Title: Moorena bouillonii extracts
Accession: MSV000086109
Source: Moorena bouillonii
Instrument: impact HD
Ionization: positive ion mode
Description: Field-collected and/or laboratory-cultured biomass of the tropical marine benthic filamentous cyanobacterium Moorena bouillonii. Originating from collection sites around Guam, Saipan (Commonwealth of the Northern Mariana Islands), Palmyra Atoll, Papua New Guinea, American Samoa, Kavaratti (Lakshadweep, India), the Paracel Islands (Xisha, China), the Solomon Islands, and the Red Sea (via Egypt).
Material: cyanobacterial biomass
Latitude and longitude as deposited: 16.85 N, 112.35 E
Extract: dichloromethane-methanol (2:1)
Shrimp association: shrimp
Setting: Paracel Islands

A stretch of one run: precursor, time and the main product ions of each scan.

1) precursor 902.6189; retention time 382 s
182.1345 5
267.2296 5
295.2265 13
313.2378 11
320.2488 7
338.2595 4
433.3377 10
451.3486 100
452.3521 29
453.3551 4

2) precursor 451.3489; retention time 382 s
86.0651 23
132.0769 21
182.1343 100
200.1461 50
267.2302 40
295.2266 24
313.2386 24
320.2482 23
384.2583 40
451.3485 14

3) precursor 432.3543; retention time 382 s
83.0539 5
97.0716 8
109.0736 6
111.0896 5
196.1503 6
378.3659 100
379.3682 30
396.3754 10
398.2757 10
432.3533 12

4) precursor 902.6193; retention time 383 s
182.1344 5
267.2305 6
295.2262 13
313.2382 12
320.2489 6
338.2600 5
433.3374 9
451.3483 100
452.3516 28
453.3544 4

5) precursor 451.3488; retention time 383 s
86.0651 24
132.0763 20
182.1340 100
183.1376 15
200.1461 51
267.2298 40
295.2257 25
313.2392 18
384.2597 36
398.2764 17

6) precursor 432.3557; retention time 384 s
71.0517 5
97.0710 7
111.0889 7
170.1324 5
182.1335 11
378.3654 100
379.3690 25
396.3773 14
398.2760 5
432.3539 8

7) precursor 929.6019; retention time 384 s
360.2431 5
473.3313 8
888.6239 6
889.6278 8
890.6260 11
891.6272 5
925.6051 27
926.6004 100
927.6027 57
929.6020 10

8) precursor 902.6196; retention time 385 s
182.1344 5
267.2299 5
295.2269 13
313.2385 11
320.2484 7
338.2599 4
433.3376 9
451.3484 100
452.3518 28
453.3551 4

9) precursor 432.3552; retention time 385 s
83.0537 5
97.0720 7
111.0899 5
123.0911 5
170.1337 4
182.1342 7
378.3659 100
379.3687 32
396.3762 11
432.3546 9

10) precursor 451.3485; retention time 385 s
86.0651 19
132.0770 22
182.1340 100
200.1461 51
267.2294 37
295.2264 25
313.2374 20
320.2480 16
384.2590 35
398.2747 15

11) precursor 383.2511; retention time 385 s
105.0046 14
136.9988 100
138.0025 8
215.0533 63
216.0580 7
305.2003 3
380.3833 4
381.3076 9
383.2511 35

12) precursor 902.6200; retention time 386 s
182.1342 5
267.2301 6
295.2267 14
313.2382 12
320.2483 7
338.2601 5
433.3374 9
451.3485 100
452.3518 28
453.3547 4
